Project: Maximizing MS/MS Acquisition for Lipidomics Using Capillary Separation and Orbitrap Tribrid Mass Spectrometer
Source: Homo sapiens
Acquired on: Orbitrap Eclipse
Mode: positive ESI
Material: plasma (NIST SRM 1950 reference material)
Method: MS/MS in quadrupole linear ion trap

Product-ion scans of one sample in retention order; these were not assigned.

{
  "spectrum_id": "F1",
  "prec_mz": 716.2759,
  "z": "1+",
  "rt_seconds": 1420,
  "mz_array": [184.0341,185.0220,185.9731,427.8460,579.8610,469.7600,511.8840,86.0611,385.6771,515.7540],
  "intensity_array": [100,21,7,5,5,5,4,4,3,3]
}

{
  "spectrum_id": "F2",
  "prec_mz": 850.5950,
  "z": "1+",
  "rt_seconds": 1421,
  "mz_array": [184.0901,185.0430,282.8940,575.6010,669.6680,283.1970,186.1101,570.5690,86.0510,124.9090],
  "intensity_array": [100,24,22,17,11,9,7,7,6,3]
}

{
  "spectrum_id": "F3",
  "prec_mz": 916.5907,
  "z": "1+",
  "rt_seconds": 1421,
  "mz_array": [639.6290,184.0480,174.0851,574.3170,123.0821,529.1430,510.4120,898.6580,556.4180,750.4930],
  "intensity_array": [100,61,26,25,18,16,16,16,15,15]
}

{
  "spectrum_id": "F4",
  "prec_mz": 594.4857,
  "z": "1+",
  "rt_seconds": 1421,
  "mz_array": [104.0640,184.0840,538.1890,538.4980,124.9410,576.5480,481.2811,482.2560,59.8980,240.0001],
  "intensity_array": [100,36,11,7,5,5,5,4,4,3]
}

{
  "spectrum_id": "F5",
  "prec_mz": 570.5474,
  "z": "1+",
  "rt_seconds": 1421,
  "mz_array": [95.3010,71.3371,81.3000,109.2770,85.3521,83.3440,225.3221,273.3850,272.4380,97.3000],
  "intensity_array": [100,62,61,59,53,51,51,49,46,43]
}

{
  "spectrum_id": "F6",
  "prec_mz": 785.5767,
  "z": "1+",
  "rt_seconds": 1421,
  "mz_array": [184.0780,185.0701,186.0760,785.5720,86.1171,187.0260,124.9901],
  "intensity_array": [100,35,25,6,5,4,2]
}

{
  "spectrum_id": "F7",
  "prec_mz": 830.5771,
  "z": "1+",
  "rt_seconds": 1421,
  "mz_array": [184.0571,571.5781,648.6151,185.0160,147.0141,570.5820,626.6270,772.7170,125.0070,772.4111],
  "intensity_array": [100,35,18,10,9,7,5,3,3,3]
}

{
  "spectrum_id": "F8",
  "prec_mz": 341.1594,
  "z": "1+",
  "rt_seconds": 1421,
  "mz_array": [98.9530,91.0110,73.0251,325.0291,56.9610,71.0271,81.0490,323.2530,85.0750,285.1620],
  "intensity_array": [100,46,44,15,8,6,6,4,4,3]
}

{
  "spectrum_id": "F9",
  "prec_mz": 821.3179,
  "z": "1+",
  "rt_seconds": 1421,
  "mz_array": [184.0970,86.0780,87.0350,130.0170,185.0710,85.1021,70.0240,84.0180,546.0170,525.2460],
  "intensity_array": [100,51,12,7,3,3,3,3,2,2]
}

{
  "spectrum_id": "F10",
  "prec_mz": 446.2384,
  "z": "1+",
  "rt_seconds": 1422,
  "mz_array": [99.0260,360.0060,203.1080,204.0311,91.0060,358.9450,341.9661,205.0820,428.4970,148.8960],
  "intensity_array": [100,69,31,27,22,18,12,12,11,11]
}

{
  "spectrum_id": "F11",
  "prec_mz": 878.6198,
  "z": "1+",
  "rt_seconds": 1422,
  "mz_array": [305.9720,601.5211,518.4951,184.2290,536.5861,183.8960,104.1310,602.0340,107.0860,296.2800],
  "intensity_array": [100,97,58,50,39,32,15,14,12,10]
}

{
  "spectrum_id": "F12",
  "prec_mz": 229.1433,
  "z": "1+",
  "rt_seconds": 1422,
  "mz_array": [100.0790,69.0340,114.1030,115.0560,108.0210,54.9571,88.0471,95.0620,56.9520,150.9440],
  "intensity_array": [100,23,18,17,17,14,13,11,9,8]
}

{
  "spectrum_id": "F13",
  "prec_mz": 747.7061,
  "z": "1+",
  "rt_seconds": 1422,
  "mz_array": [184.1120,185.0300,186.0771,86.0840,187.0500],
  "intensity_array": [100,26,18,5,2]
}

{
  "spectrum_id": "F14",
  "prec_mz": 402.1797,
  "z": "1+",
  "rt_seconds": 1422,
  "mz_array": [99.0611,226.0750,296.0960,225.1160,240.0330,239.0510,221.1370,347.1610,171.1170,222.0430],
  "intensity_array": [100,69,59,53,43,34,31,30,28,27]
}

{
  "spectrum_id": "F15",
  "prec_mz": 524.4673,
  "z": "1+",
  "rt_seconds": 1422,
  "mz_array": [184.1461,104.0500,368.3820,506.4011,123.0831,311.3360,341.3290,328.3160,394.4590],
  "intensity_array": [100,62,48,16,9,7,3,2,2]
}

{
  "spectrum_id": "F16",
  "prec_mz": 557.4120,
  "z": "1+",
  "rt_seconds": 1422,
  "mz_array": [445.2531,501.3660,419.2740,475.2780,389.2550,502.0231,123.0531,108.9201,315.2900,333.2180],
  "intensity_array": [100,60,40,21,10,5,4,4,3,3]
}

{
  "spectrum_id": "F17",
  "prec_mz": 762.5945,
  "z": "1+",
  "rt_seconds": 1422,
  "mz_array": [573.5961,571.5820,184.0891,572.5760,621.5000,570.5840,184.9940,95.0381,186.0560,574.3901],
  "intensity_array": [100,38,30,27,6,4,4,3,3,2]
}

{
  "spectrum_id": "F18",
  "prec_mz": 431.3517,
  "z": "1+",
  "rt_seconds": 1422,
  "mz_array": [166.9960,165.0780,166.0770,207.0940,56.9831,151.0710,193.1040,163.1131,413.2660,71.0301],
  "intensity_array": [100,77,64,28,21,21,17,16,15,14]
}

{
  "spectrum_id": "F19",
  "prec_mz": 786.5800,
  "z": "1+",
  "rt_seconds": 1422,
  "mz_array": [184.0350,786.5770,185.0661,186.0611,199.0401,86.0411,187.0430],
  "intensity_array": [100,17,11,11,6,5,3]
}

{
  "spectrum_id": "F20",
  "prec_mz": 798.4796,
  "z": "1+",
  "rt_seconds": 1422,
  "mz_array": [184.0141,284.9791,570.5770,299.3230,346.3150,644.5380,184.9980,509.1541,228.9170,86.0751],
  "intensity_array": [100,22,20,14,12,11,10,8,6,6]
}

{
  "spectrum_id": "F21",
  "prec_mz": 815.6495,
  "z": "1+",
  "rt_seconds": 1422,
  "mz_array": [74.0031,184.0870,570.6020,185.0710,85.9931,299.2251],
  "intensity_array": [100,71,51,12,4,2]
}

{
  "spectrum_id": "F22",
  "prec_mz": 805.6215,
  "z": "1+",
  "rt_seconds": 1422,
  "mz_array": [184.0410,622.5001,86.0930,146.9131,184.9810,600.6380,746.4540,805.6110,87.1030,125.0000],
  "intensity_array": [100,25,19,13,11,7,7,6,3,3]
}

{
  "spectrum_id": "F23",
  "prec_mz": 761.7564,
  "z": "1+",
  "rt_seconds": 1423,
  "mz_array": [572.5910,571.6281,570.6860,184.1111,185.1001],
  "intensity_array": [100,20,15,10,2]
}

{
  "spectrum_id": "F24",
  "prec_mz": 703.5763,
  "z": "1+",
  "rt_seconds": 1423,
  "mz_array": [184.0500,185.0960,186.0800,86.1020],
  "intensity_array": [100,23,8,4]
}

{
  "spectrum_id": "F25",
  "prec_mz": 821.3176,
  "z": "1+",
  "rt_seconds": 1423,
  "mz_array": [184.0441,85.9960,185.0480,86.9430,640.6201,130.1280,84.0350,70.0410],
  "intensity_array": [100,29,11,11,7,3,2,2]
}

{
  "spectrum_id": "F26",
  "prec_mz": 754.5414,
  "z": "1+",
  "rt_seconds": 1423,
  "mz_array": [184.1500,185.0370,570.6021,86.0500],
  "intensity_array": [100,16,11,6]
}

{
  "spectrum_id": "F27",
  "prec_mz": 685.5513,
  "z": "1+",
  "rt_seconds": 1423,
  "mz_array": [570.6100,184.0430,360.0751,356.0290,358.9750,667.5610,72.9800,430.2010,544.6260,355.0471],
  "intensity_array": [100,23,8,8,7,7,6,6,6,5]
}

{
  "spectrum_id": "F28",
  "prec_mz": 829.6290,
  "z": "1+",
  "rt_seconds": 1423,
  "mz_array": [184.0440,88.0741,570.5551,646.5320,770.4980,146.9590,185.1010,645.4821,124.9870,472.9950],
  "intensity_array": [100,34,22,21,4,4,4,4,3,2]
}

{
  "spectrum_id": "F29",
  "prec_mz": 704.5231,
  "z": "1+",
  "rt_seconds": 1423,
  "mz_array": [184.0910,155.0161,210.9881,361.2940,95.0750,137.0440,184.9980,225.1871,408.2461,109.0900],
  "intensity_array": [100,45,30,17,12,9,8,7,7,7]
}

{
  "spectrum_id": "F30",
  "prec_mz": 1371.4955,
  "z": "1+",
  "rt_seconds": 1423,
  "mz_array": [648.9200,677.0250,617.8561,676.0740,616.9170,649.7980,590.7711,650.1260,574.5300,757.9440],
  "intensity_array": [100,94,65,52,51,48,36,29,27,27]
}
